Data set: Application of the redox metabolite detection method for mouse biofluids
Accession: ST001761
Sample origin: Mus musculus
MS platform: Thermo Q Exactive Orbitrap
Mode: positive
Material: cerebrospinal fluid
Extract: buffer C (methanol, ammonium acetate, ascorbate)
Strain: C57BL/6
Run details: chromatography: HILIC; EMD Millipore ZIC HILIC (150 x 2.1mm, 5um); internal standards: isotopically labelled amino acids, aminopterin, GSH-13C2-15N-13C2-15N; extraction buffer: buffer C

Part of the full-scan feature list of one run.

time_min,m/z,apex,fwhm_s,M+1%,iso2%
0.14,120.089,2.9e4,11,-,-
0.17,211.169,3.9e4,86,-,-
0.17,533.386,3.9e4,21,-,-
0.17,400.253,3.5e4,15,-,-
0.19,135.080,4.0e4,11,-,-
0.19,116.016,2.9e4,12,-,-
0.19,654.566,2.7e4,6,-,-
0.19,314.147,2.7e4,9,-,-
0.22,159.157,3.2e4,18,-,-
0.24,186.185,4.6e4,116,-,-
0.24,173.119,4.0e4,39,-,-
0.24,109.076,4.0e4,15,-,-
0.24,144.158,3.5e4,8,-,-
0.24,406.388,2.7e4,15,-,-
0.29,477.325,2.8e4,26,-,-
0.32,75.102,1.3e5,9,-,-
0.32,74.103,1.1e5,24,-,-
0.32,300.169,7.2e4,69,-,-
0.32,574.494,4.1e4,41,-,-
0.32,392.167,4.0e4,18,-,-
0.32,302.164,3.8e4,32,-,-
0.32,516.389,3.8e4,38,-,-
0.32,738.658,3.7e4,14,-,-
0.32,685.615,3.6e4,17,-,-
0.32,392.373,3.3e4,21,-,-
0.32,220.182,3.3e4,23,-,-
0.32,682.595,3.0e4,15,-,-
0.32,278.247,3.0e4,15,-,-
0.32,741.678,2.8e4,14,-,-
0.32,324.237,2.8e4,11,-,-
0.32,369.351,2.7e4,18,-,-
0.34,958.876,4.3e4,35,-,-
0.34,934.871,3.7e4,11,-,-
0.34,150.128,3.5e4,80,-,-
0.34,380.240,3.1e4,11,-,-
0.37,644.508,3.3e4,9,-,-
0.37,127.087,3.1e4,80,-,-
0.37,185.117,2.9e4,54,-,-
0.37,200.201,2.9e4,18,-,-
0.37,293.195,2.7e4,11,-,-
0.37,159.100,2.3e4,8,-,-
0.39,208.191,2.8e4,8,-,-
0.42,809.740,4.3e4,112,-,-
0.42,120.089,3.2e4,18,-,-
0.42,835.755,3.1e4,6,-,-
0.42,115.075,3.0e4,26,-,-
0.42,193.002,2.8e4,20,-,-
0.42,168.123,2.7e4,14,-,-
0.44,795.724,4.1e4,112,-,-
0.44,235.154,2.7e4,14,-,-
0.44,165.113,2.7e4,17,-,-
0.47,272.138,4.1e4,81,-,-
0.47,846.751,3.5e4,24,-,-
0.47,657.584,3.2e4,20,-,-
0.47,769.707,2.4e4,21,-,-
0.49,322.909,3.6e4,23,-,-
0.49,111.117,3.3e4,41,-,-
0.49,278.268,3.1e4,23,-,-
0.49,142.086,3.0e4,14,-,-
0.49,445.119,2.3e4,9,-,-
0.52,934.873,4.3e4,12,-,-
0.52,274.910,4.2e4,115,-,-
0.52,556.441,3.8e4,26,-,-
0.52,811.755,3.8e4,104,-,-
0.52,174.204,3.6e4,21,-,-
0.52,125.096,3.1e4,21,-,-
0.52,279.180,2.6e4,9,-,-
0.54,225.196,2.7e4,35,-,-
0.57,358.200,3.1e4,14,-,-
0.57,332.005,3.0e4,77,-,-
0.57,127.112,2.7e4,27,-,-
0.59,410.186,3.1e4,11,-,-
0.59,806.721,2.9e4,41,-,-
0.62,122.060,3.7e4,35,-,-
0.62,540.447,3.6e4,24,-,-
0.62,159.157,2.9e4,8,-,-
0.62,136.112,2.6e4,14,-,-
0.62,278.247,2.5e4,17,-,-
0.62,139.087,2.4e4,14,-,-
0.64,149.013,6.5e4,80,-,-
0.64,517.389,3.5e4,27,-,-
0.64,179.043,3.4e4,33,-,-
0.64,533.386,3.3e4,18,-,-
0.64,464.143,3.3e4,17,-,-
0.64,135.080,3.1e4,14,-,-
0.64,306.300,2.7e4,14,-,-
0.64,588.446,2.5e4,26,-,-
0.67,143.118,3.6e4,54,-,-
0.67,621.438,3.6e4,116,-,-
0.67,241.154,2.1e4,9,-,-
0.69,835.756,3.2e4,20,-,-
0.69,392.373,3.0e4,14,-,-
0.69,629.553,2.6e4,15,-,-
0.72,118.068,3.3e4,21,-,-
0.72,137.107,2.4e4,23,-,-
0.74,151.012,3.5e4,71,-,-
0.74,161.165,2.6e4,9,-,-
0.74,280.162,2.5e4,18,-,-
0.74,872.767,2.5e4,29,-,-
0.77,926.813,4.0e4,41,-,-
0.77,244.190,3.4e4,21,-,-
0.77,162.076,3.3e4,54,-,-
0.77,411.179,3.2e4,27,-,-
0.77,220.177,3.2e4,38,-,-
0.77,121.040,2.8e4,11,-,-
0.77,275.164,2.5e4,6,-,-
0.79,839.786,3.1e4,18,-,-
0.79,125.096,3.0e4,17,-,-
0.82,205.137,2.7e4,24,-,-
0.82,208.191,2.5e4,17,-,-
0.84,346.310,3.9e4,93,-,-
0.84,168.123,3.8e4,81,-,-
0.84,510.436,3.7e4,60,-,-
0.84,118.086,3.0e4,24,-,-
0.84,432.237,3.0e4,14,-,-
0.84,162.149,2.9e4,17,-,-
0.84,165.113,2.9e4,24,-,-
0.84,289.273,2.8e4,48,-,-
0.84,235.180,2.7e4,14,-,-
0.87,344.891,3.7e4,87,-,-
0.87,79.021,2.9e4,24,-,-
0.87,769.709,2.6e4,12,-,-
0.89,138.091,3.6e4,87,-,-
0.89,235.154,2.5e4,9,-,-
0.94,278.269,2.5e4,20,-,-
0.97,312.228,3.0e4,38,-,-
0.99,183.101,3.6e4,75,-,-
1.04,464.143,3.2e4,38,-,-
1.07,444.308,5.3e4,63,-,-
1.07,616.477,4.6e4,86,-,-
1.07,357.282,4.2e4,71,-,-
1.07,173.119,3.9e4,68,-,-
1.07,221.074,3.2e4,44,-,-
1.07,193.002,3.0e4,12,-,-
1.07,178.131,2.4e4,23,-,-
1.07,172.141,2.1e4,21,-,-
1.09,866.811,3.7e4,109,-,-
1.09,839.785,3.4e4,66,-,-
1.09,629.553,3.3e4,12,-,-
1.09,226.097,2.9e4,24,-,-
1.09,161.165,2.5e4,15,-,-
1.09,378.260,2.3e4,12,-,-
1.09,87.044,2.0e4,12,-,-
1.12,317.149,3.2e4,11,-,-
1.12,224.185,3.1e4,42,-,-
1.12,217.107,2.9e4,32,-,-
1.12,74.060,2.6e4,20,-,-
1.12,189.148,2.2e4,17,-,-
1.12,138.055,2.1e4,8,-,-
1.14,657.584,3.6e4,41,-,-
1.14,926.813,3.2e4,17,-,-
1.14,459.361,2.3e4,20,-,-
1.17,708.486,4.4e4,110,-,-
1.17,450.369,3.2e4,18,-,-
1.17,445.331,3.0e4,62,-,-
1.17,223.063,2.9e4,12,-,-
1.17,180.159,2.6e4,54,-,-
1.19,880.825,3.5e4,86,-,-
1.19,665.465,3.2e4,39,-,-
1.19,934.873,3.1e4,35,-,-
1.19,417.376,2.9e4,29,-,-
1.19,198.112,2.8e4,39,-,-
1.19,835.755,2.7e4,63,-,-
1.19,759.220,2.6e4,36,-,-
1.19,170.117,2.3e4,12,-,-
1.19,118.086,2.2e4,9,-,-
1.19,686.199,2.0e4,15,-,-
1.22,241.154,3.1e4,50,-,-
1.22,135.080,2.5e4,38,-,-
1.22,520.485,2.5e4,6,-,-
1.24,489.303,3.0e4,14,-,-
1.24,130.154,2.6e4,14,-,-
1.24,139.075,2.4e4,27,-,-
1.24,333.299,2.4e4,20,-,-
1.27,355.284,3.8e4,35,-,-
1.27,88.112,2.6e4,15,-,-
1.27,369.351,2.3e4,9,-,-
1.30,247.226,3.7e4,12,-,-
1.30,710.628,3.6e4,41,-,-
1.30,121.040,3.0e4,62,-,-
1.30,540.447,2.5e4,12,-,-
1.30,124.039,2.4e4,6,-,-
1.32,480.233,3.4e4,14,-,-
1.32,291.252,2.9e4,36,-,-
1.32,241.059,2.8e4,26,-,-
1.32,196.126,2.7e4,60,-,-
1.32,220.177,2.6e4,20,-,-
1.32,142.086,2.3e4,11,-,-
1.35,285.200,4.0e4,75,-,-
1.35,314.147,3.7e4,92,-,-
1.35,74.105,3.4e4,53,-,-
1.35,280.162,3.3e4,48,-,-
1.35,235.180,3.1e4,14,-,-
1.35,461.272,3.0e4,17,-,-
1.35,165.113,2.9e4,36,-,-
1.35,205.137,2.8e4,48,-,-
1.35,293.195,2.7e4,15,-,-
1.35,230.175,2.6e4,30,-,-
1.37,339.264,7.3e4,106,-,-
1.37,337.296,3.7e4,51,-,-
